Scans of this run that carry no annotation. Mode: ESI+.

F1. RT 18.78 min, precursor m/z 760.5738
m/z,相対強度
184.074,100
185.074,28
186.082,10

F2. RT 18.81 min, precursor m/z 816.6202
m/z,相対強度
675.593,100
631.605,28
758.668,27
630.568,5

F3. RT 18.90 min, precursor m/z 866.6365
m/z,相対強度
808.616,100
781.660,17
542.627,16
681.648,11
541.562,10
540.599,9

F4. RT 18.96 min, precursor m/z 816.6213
m/z,相対強度
758.596,100
675.572,45
631.709,19
630.666,4

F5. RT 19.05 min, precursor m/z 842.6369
m/z,相対強度
784.645,100
657.699,87
701.594,30
656.686,20
655.718,10
783.639,10
760.616,8
782.738,4

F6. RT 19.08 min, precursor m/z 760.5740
m/z,相対強度
184.009,100
184.994,26
185.996,9

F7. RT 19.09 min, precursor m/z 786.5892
m/z,相対強度
184.017,100
184.987,24
186.083,5

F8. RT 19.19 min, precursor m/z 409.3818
m/z,相対強度
229.215,100
285.259,92
257.231,84
231.244,80
217.211,78
313.281,78
299.295,75
271.246,74
353.355,69
215.189,66

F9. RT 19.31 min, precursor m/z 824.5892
m/z,相対強度
184.073,100
625.519,51
339.289,29
185.077,22
341.306,6
186.078,6
330.276,4

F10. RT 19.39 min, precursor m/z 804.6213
m/z,相対強度
746.581,100
761.451,26
663.511,23
745.642,6
619.664,5

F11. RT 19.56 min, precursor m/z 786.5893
m/z,相対強度
184.073,100
185.077,20
186.078,6

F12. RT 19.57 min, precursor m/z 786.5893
m/z,相対強度
184.085,100
185.078,21
186.040,5
743.485,5

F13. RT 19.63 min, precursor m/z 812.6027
m/z,相対強度
184.073,100
185.077,18
207.998,10
186.078,5

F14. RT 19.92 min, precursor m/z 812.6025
m/z,相対強度
184.011,100
184.982,18
207.916,6
725.477,6
605.518,4

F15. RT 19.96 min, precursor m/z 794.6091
m/z,相対強度
735.483,100
653.545,83
184.017,77
652.604,33
611.508,23
651.570,8

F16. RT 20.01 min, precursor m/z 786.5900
m/z,相対強度
184.056,100
185.061,22
186.039,6

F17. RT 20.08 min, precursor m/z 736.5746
m/z,相対強度
184.073,100
185.077,25
186.078,10

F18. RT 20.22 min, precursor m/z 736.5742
m/z,相対強度
184.073,100
185.077,25
186.078,10

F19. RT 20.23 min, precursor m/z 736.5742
m/z,相対強度
184.061,100
185.040,27
186.051,11

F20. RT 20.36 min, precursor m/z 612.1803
m/z,相対強度
357.068,100
355.070,61
356.071,41
221.084,34
149.045,22
285.010,19
281.051,17
402.983,17
223.081,15
239.095,14

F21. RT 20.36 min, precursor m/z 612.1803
m/z,相対強度
357.067,100
355.087,57
356.093,39
579.132,9
595.094,5
373.115,5
221.084,5

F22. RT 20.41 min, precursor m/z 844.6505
m/z,相対強度
703.577,100
786.609,65
784.672,12
785.557,9
798.660,7
659.695,7
478.323,7
588.447,6
504.414,6

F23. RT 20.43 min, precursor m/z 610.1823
m/z,相対強度
355.070,100
221.084,29
285.010,20
281.051,19
149.045,15
400.985,15
299.062,15
415.037,11
239.095,10
266.999,9

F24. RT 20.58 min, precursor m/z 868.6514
m/z,相対強度
810.589,100
808.575,41
504.315,38
683.583,14
586.364,12
809.537,7
783.682,4
832.517,4

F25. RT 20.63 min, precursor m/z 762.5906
m/z,相対強度
184.064,100
185.089,24
186.108,8

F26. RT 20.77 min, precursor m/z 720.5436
m/z,相対強度
579.526,100
578.521,13
577.517,10
184.073,8

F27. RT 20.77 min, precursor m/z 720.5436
m/z,相対強度
579.582,100
578.748,24
577.590,11

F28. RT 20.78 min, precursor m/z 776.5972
m/z,相対強度
718.597,100
184.086,20
577.571,13
717.986,13
185.073,5

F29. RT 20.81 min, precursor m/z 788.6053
m/z,相対強度
184.010,100
184.992,21
506.350,4
186.016,4

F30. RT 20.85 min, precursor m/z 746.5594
m/z,相対強度
605.541,100
184.073,78
604.538,13
603.533,9
185.077,8
266.256,4

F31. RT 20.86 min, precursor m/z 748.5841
m/z,相対強度
183.998,100
607.526,24
650.489,11
605.505,10
606.537,5

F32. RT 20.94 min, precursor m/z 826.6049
m/z,相対強度
627.534,100
341.305,50
184.073,41
185.077,9
203.180,6
603.499,5

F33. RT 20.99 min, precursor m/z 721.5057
m/z,相対強度
580.630,100
578.709,28
691.593,7
703.526,6
387.271,4
694.695,4

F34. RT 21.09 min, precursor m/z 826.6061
m/z,相対強度
184.073,100
627.534,43
185.077,24
341.305,20
186.078,7

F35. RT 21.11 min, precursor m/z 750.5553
m/z,相対強度
183.993,100
185.038,25
663.486,22
626.527,12
652.535,9
186.105,7

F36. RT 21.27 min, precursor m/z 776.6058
m/z,相対強度
184.046,100
185.028,26
652.575,15
186.053,7
651.570,7

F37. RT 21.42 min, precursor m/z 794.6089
m/z,相対強度
184.015,100
653.555,72
750.590,20
751.509,16
734.585,16
652.587,15
526.321,14
735.547,13
614.619,7

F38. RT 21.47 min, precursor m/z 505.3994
m/z,相対強度
487.512,100
447.380,17
497.154,10
361.111,9
488.458,8
445.278,6
470.561,5
329.267,4
417.283,4

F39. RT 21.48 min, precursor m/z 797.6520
m/z,相対強度
656.626,100
184.046,65
738.558,53
737.572,49
779.654,14
614.576,10
655.578,9
613.540,7
755.536,6

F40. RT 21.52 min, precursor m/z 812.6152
m/z,相対強度
183.999,100
627.513,75
752.519,16
753.545,10
207.925,9
605.556,8
725.510,8

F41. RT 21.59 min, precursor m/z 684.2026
m/z,相対強度
341.018,100
359.029,86
355.070,81
221.085,52
429.089,49
149.045,32
225.043,30
281.051,20
285.010,20
239.095,18

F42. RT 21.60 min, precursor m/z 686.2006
m/z,相対強度
343.016,100
341.018,95
361.027,91
357.068,82
359.029,78
221.085,76
355.070,73
149.045,61
431.087,57
342.018,55

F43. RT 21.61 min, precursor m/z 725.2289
m/z,相対強度
681.449,100
682.550,41
601.527,30
666.466,14
627.629,14
707.563,11
600.601,11
386.325,9
163.985,8
626.568,5

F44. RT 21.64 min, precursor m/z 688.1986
m/z,相対強度
343.015,100
361.026,81
357.068,75
149.045,48
345.013,44
221.084,44
344.016,41
431.087,39
223.080,38
342.018,36

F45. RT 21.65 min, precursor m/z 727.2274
m/z,相対強度
683.543,100
709.663,45
668.686,39
667.443,34
602.683,31
710.521,25
669.499,22
684.598,22
682.916,20
459.342,18

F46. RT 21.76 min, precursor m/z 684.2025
m/z,相対強度
341.018,100
359.029,81
355.070,75
221.085,50
429.089,46
149.045,32
225.043,31
285.010,19
281.051,18
239.095,16

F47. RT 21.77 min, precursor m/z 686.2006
m/z,相対強度
343.016,100
341.017,98
359.029,80
361.026,75
221.084,68
355.070,63
431.087,60
357.067,60
149.045,53
342.019,46

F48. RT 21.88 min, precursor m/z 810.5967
m/z,相対強度
146.982,100
627.532,75
605.550,51
751.524,29
810.598,12
184.073,5

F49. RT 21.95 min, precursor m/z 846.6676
m/z,相対強度
788.598,100
705.601,52
787.589,22
810.628,14
504.318,9
661.632,8
817.327,7
786.634,7
803.670,6
183.988,6

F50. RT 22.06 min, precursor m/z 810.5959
m/z,相対強度
146.982,100
627.532,77
605.551,50
751.525,28
810.599,12
467.253,5

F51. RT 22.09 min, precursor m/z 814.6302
m/z,相対強度
183.975,100
754.484,6

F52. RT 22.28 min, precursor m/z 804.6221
m/z,相対強度
184.073,100
605.550,44
185.077,17

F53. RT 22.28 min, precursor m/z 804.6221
m/z,相対強度
746.613,100
605.592,15
745.915,15
184.067,5

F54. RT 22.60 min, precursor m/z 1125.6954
m/z,相対強度
843.390,100
899.455,95
955.518,48
787.331,31
1125.704,14
670.062,7
619.243,6
272.056,6
919.505,6
303.731,6

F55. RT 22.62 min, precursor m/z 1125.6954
m/z,相対強度
955.617,100
1011.713,90
899.492,40
1125.681,37
1067.667,35
1065.671,8
1043.296,6
821.767,6
1068.483,5
809.821,5

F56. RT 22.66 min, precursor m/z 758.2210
m/z,相対強度
281.051,100
299.062,78
341.018,68
415.037,62
149.045,62
359.029,57
355.070,50
221.085,50
225.043,29
429.089,21

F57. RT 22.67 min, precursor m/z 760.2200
m/z,相対強度
149.045,100
281.051,100
299.062,83
221.084,67
341.018,59
417.035,56
359.028,50
283.048,48
343.016,44
355.070,43

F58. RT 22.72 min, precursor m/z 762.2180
m/z,相対強度
184.073,100
149.045,20
638.584,16
283.048,15
281.051,13
343.016,13
299.062,12
361.026,12
301.059,12
221.084,12

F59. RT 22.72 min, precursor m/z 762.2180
m/z,相対強度
507.160,100
638.690,97
505.167,91
283.065,78
281.071,70
184.061,64
282.113,58
506.200,58
431.105,55
621.606,35

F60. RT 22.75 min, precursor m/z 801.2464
m/z,相対強度
184.055,100
782.700,19
185.168,16
659.714,7
783.744,5

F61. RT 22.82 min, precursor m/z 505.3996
m/z,相対強度
487.496,100
447.415,14
496.797,10
417.243,6
281.034,6
463.470,5
488.477,5
283.165,5
461.191,4
497.540,4

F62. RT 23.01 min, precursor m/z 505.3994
m/z,相対強度
487.520,100
469.472,20
488.435,14
447.335,12
497.072,9
445.335,7
329.224,6
477.537,6
471.418,5
343.395,4

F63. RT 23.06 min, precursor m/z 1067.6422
m/z,相対強度
956.522,100
900.460,89
844.396,65
899.456,60
955.519,58
843.393,51
1012.586,21
787.331,11
788.336,11
1011.582,10

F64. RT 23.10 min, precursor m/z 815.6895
m/z,相対強度
184.064,100
797.691,28
185.072,26
186.153,9

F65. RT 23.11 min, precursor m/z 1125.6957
m/z,相対強度
1067.757,100
835.785,23
837.097,11
1094.815,8
917.657,8
990.570,6
869.703,6
1040.800,6
1069.681,6
1124.085,6

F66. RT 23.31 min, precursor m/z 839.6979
m/z,相対強度
184.055,100
780.643,41
821.818,26
779.680,10
656.664,5

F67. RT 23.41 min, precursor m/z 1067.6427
m/z,相対強度
956.521,100
955.518,77
900.460,19
899.456,16
1012.585,14
1011.580,8

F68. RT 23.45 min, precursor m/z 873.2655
m/z,相対強度
731.594,100
164.008,63
732.597,41
120.966,32
709.611,15
710.618,13
146.981,12
184.073,10
423.382,10
309.278,9

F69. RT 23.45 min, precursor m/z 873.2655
m/z,相対強度
829.546,100
731.565,100
732.595,65
830.492,47
813.612,35
814.547,22
309.210,9
689.554,8
690.489,8
749.703,5

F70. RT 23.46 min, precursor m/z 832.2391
m/z,相対強度
355.070,100
221.084,45
281.051,42
299.062,33
149.045,29
415.037,24
341.018,23
359.028,18
285.010,17
225.043,16

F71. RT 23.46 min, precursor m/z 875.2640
m/z,相対強度
831.614,100
733.770,93
815.708,70
816.737,60
857.871,31
184.172,27
814.899,25
691.651,24
835.965,19
832.915,19

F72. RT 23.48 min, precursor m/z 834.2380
m/z,相対強度
355.070,100
357.067,64
221.084,62
281.051,54
149.045,50
356.070,49
299.062,42
225.043,25
341.018,24
285.009,23

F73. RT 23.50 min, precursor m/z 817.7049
m/z,相対強度
183.997,100
184.985,25
799.677,11
185.988,9
774.556,4

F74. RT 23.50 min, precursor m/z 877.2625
m/z,相対強度
736.690,100
735.641,57
817.719,34
818.830,19
847.494,9
694.735,6
859.554,6
184.940,6
795.854,6
184.013,6

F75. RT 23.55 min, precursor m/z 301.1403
m/z,相対強度
283.192,100
245.109,98
255.309,68
284.228,59
241.203,54
257.296,53
240.193,48
259.137,45
218.942,32
201.155,31

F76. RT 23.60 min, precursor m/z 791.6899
m/z,相対強度
184.073,100
185.077,23
667.620,21
186.078,8

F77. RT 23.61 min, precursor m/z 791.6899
m/z,相対強度
184.030,100
667.657,53
666.674,41
185.015,26
773.790,9
186.037,7

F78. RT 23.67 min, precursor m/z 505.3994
m/z,相対強度
487.539,100
469.430,26
447.378,16
463.507,10
441.107,9
488.598,8
496.960,8
445.371,8
329.402,7
407.317,5

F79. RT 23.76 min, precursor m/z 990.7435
m/z,相対強度
764.592,100
640.605,96
389.187,33
457.014,33
843.680,32
250.921,31
205.175,28
439.099,27
98.896,26
95.989,26

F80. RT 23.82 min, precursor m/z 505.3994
m/z,相対強度
487.459,100
505.398,40
469.451,16
447.304,15
445.374,8
329.202,6
459.481,5
125.124,5
448.404,4

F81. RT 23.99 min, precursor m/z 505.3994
m/z,相対強度
487.474,100
469.558,24
447.343,18
488.341,12
486.834,12
445.230,11
446.263,10
421.294,8
459.399,8
423.253,7

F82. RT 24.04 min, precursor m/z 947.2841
m/z,相対強度
864.797,100
887.697,29
928.639,16
929.821,16
886.719,15
888.930,15
865.870,13
911.759,13
862.751,13
844.742,10

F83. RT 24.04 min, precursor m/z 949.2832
m/z,相対強度
863.631,100
864.777,52
866.666,52
867.633,29
865.812,13
931.916,10
889.704,9
888.679,9
930.996,8
911.679,6

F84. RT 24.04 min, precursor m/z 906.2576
m/z,相対強度
355.070,100
341.018,70
221.085,68
359.028,59
281.051,44
149.045,41
299.062,36
225.043,35
429.089,35
285.010,22

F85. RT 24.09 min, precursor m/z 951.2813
m/z,相対強度
892.759,100
866.752,63
893.757,31
866.008,27
869.525,15
863.728,7
748.684,6
458.559,6
933.803,5
868.576,5

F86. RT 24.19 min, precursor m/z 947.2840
m/z,相対強度
184.073,100
778.611,5
654.607,4

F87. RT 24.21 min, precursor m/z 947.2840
m/z,相対強度
864.853,100
837.694,52
865.780,45
887.678,42
929.624,22
888.706,20
928.778,18
879.428,16
911.765,13
930.696,11

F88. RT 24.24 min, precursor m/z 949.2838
m/z,相対強度
837.811,100
838.822,49
864.744,46
863.737,44
866.811,25
867.806,15
889.621,13
888.551,11
931.751,8
890.658,7

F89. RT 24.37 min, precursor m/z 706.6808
m/z,相対強度
580.363,100
454.222,36
453.219,30
579.360,28
184.073,27
327.077,13
328.082,10
264.268,6
581.357,4

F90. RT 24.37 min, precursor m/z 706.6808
m/z,相対強度
580.381,100
579.387,27
581.485,18
648.634,16
630.654,12
688.725,10
454.235,9
453.292,6

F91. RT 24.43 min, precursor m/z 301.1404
m/z,相対強度
245.090,100
283.248,87
171.009,33
241.088,31
109.025,22
240.217,19
261.234,19
213.153,17
243.118,16
219.117,11

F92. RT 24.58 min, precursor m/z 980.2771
m/z,相対強度
355.070,100
221.084,93
281.051,89
341.018,84
299.062,71
149.045,71
359.028,69
225.043,50
415.036,44
239.095,29

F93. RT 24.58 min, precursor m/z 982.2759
m/z,相対強度
221.085,100
149.045,97
355.070,75
281.051,71
299.062,66
341.018,65
359.028,56
225.044,49
415.037,36
356.071,30

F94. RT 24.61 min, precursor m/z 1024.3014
m/z,相対強度
664.165,100
942.720,100
1006.580,86
672.723,61
964.314,60
1016.391,53
863.115,52
940.285,47
1005.885,44
866.754,25

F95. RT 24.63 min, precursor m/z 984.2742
m/z,相対強度
431.094,100
505.174,83
280.993,64
429.058,62
430.150,62
504.112,55
283.006,54
506.053,49
357.096,47
282.072,41

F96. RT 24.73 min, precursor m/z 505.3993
m/z,相対強度
487.492,100
447.261,23
488.397,13
497.310,11
469.536,8
461.708,8
329.394,7
463.362,6
253.212,6
417.484,6

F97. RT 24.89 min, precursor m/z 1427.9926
m/z,相対強度
851.604,100
852.657,91
850.596,80
576.519,45
577.603,42
849.668,41
853.596,41
575.565,29
604.496,17
878.658,16

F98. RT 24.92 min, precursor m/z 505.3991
m/z,相対強度
487.524,100
446.820,25
447.476,17
469.530,15
488.486,11
459.655,8
463.328,8
417.446,7
421.302,7
497.051,7

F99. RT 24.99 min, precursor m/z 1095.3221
m/z,相対強度
956.424,100
1013.684,98
788.923,62
1010.608,60
1075.911,58
838.581,33
1034.217,32
1027.424,21

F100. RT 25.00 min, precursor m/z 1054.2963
m/z,相対強度
355.070,100
221.084,95
281.051,78
149.045,69
299.061,67
225.043,51
341.017,51
356.070,50
359.028,49
415.037,35

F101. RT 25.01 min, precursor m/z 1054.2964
m/z,相対強度
355.070,100
221.085,81
281.051,75
299.062,58
341.018,55
149.045,55
359.029,51
225.043,46
415.037,33
285.010,28

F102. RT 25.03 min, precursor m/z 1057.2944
m/z,相対強度
355.013,100
355.988,70
357.004,68
281.070,47
431.041,39
505.060,33
504.105,31
430.107,30
429.009,29
503.166,28

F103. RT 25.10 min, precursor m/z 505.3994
m/z,相対強度
487.511,100
447.396,29
488.357,23
417.307,18
329.332,11
469.534,11
486.888,10
421.036,10
420.205,9
497.033,9

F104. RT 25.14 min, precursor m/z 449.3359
m/z,相対強度
141.020,100
291.110,87
290.083,75
142.102,63
431.400,55
289.139,39
99.126,29
308.208,25
389.338,25
143.075,23

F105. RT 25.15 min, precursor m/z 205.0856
m/z,相対強度
159.997,100
162.127,88
93.998,75
186.239,71
161.186,62
98.943,60
116.996,51

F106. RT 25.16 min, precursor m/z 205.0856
m/z,相対強度
149.041,100
147.019,15
148.180,5

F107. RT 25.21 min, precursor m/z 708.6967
m/z,相対強度
650.613,100
632.659,53
690.702,23
691.572,8

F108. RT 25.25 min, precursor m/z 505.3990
m/z,相対強度
487.487,100
447.219,39
497.134,21
488.343,19
469.440,12
445.402,9
459.431,8
419.912,8
417.346,8
351.338,8

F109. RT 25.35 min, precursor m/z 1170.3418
m/z,相対強度
1154.063,100
836.677,61
1103.311,50
1114.558,49
837.423,33
1084.224,25
1089.056,23
1152.824,23
963.807,22
844.945,18

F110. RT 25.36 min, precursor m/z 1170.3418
m/z,相対強度
1152.739,100
1110.681,52
1114.733,51
1113.792,46
1102.309,34
891.331,28
906.986,25
545.250,21
832.296,20
1133.036,19

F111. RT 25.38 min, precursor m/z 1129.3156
m/z,相対強度
221.084,100
355.070,75
149.045,70
281.051,70
341.018,65
225.043,62
299.062,47
359.028,46
285.009,31
239.095,30

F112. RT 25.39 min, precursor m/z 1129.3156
m/z,相対強度
355.070,100
221.084,99
149.045,83
281.051,74
341.018,71
225.043,64
299.062,59
359.028,52
356.070,42
285.010,33

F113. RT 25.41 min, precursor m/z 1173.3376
m/z,相対強度
1141.767,100
901.733,76
1111.675,63
1117.489,63
828.683,60
1128.181,60
1143.748,53
1122.347,50
921.625,48
976.643,39

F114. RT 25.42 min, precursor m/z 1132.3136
m/z,相対強度
221.084,100
149.045,90
225.043,69
355.070,66
281.051,60
299.062,52
341.017,49
356.070,48
357.068,48
343.016,44

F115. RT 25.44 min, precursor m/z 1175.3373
m/z,相対強度
1117.049,100
670.793,93
893.580,82
1108.036,77
933.992,75
712.012,66
1148.750,61
1117.898,47
649.441,44
1146.982,43

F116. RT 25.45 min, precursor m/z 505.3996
m/z,相対強度
487.398,100
447.280,35
496.830,24
329.308,21
469.535,19
488.452,18
445.273,18
421.231,17
437.248,17
283.165,17

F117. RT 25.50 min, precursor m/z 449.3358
m/z,相対強度
290.209,100
291.158,85
141.185,64
142.172,44
289.063,38
431.423,36
391.263,33
309.248,28
308.278,18
392.355,15

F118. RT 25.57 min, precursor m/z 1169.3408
m/z,相対強度
1113.823,100
1084.485,48
1150.887,26
987.476,20
1151.733,20
1093.698,19
1015.778,19
887.653,18
1101.458,14
1107.888,14

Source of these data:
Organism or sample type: Homo sapiens
Instrument: LTQ Orbitrap Velos
Study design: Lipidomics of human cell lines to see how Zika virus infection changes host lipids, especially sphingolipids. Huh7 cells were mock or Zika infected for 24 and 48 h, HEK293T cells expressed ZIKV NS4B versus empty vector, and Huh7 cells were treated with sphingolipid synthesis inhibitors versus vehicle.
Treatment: mock infection
Method: positive ion mode lipidomics, LC-MS/MS
Time: 24 h post infection
Material: cultured cells (lipid extract)
Strain: Huh7 cell line
Study: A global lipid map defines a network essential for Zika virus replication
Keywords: lipidomics, Zika virus
Repository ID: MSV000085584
